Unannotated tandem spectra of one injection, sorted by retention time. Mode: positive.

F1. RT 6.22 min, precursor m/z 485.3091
{"mz_array": [485.3103, 483.2910, 228.9218, 483.2211], "intensity_array": [100, 10, 2, 2]}

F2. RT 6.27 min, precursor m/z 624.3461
{"mz_array": [622.0286, 540.0061, 477.9888], "intensity_array": [100, 13, 4]}

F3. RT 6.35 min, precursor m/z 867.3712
{"mz_array": [453.1682, 454.1719, 455.1693, 437.1926], "intensity_array": [100, 28, 12, 8]}

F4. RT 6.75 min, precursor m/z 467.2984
{"mz_array": [467.2977, 465.2779, 464.2668], "intensity_array": [100, 15, 5]}

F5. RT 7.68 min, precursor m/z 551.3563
{"mz_array": [551.3552, 315.1949, 397.1787], "intensity_array": [100, 5, 4]}

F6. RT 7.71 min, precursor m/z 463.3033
{"mz_array": [463.3025, 165.0910, 345.2324, 166.0941, 343.2218, 221.0828], "intensity_array": [100, 30, 9, 6, 5, 4]}

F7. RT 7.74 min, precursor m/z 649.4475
{"mz_array": [649.4494, 646.3513], "intensity_array": [100, 5]}

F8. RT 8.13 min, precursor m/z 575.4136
{"mz_array": [575.4128, 317.2062, 573.3672], "intensity_array": [100, 2, 2]}

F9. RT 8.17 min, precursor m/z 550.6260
{"mz_array": [550.6295], "intensity_array": [100]}

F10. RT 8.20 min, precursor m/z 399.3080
{"mz_array": [399.3054, 311.2919, 343.2254, 283.2669], "intensity_array": [100, 15, 8, 7]}

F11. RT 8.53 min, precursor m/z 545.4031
{"mz_array": [545.4023, 80.9472, 128.9530, 82.9455, 181.0869], "intensity_array": [100, 4, 3, 3, 3]}

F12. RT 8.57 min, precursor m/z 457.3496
{"mz_array": [457.3505, 343.2196, 261.1383], "intensity_array": [100, 11, 3]}

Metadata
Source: Homo sapiens
Instrument: maXis
Preparation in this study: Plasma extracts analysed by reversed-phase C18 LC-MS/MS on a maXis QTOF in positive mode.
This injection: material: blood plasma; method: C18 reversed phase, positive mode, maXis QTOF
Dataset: ONR - Human-Plasma - QTOF
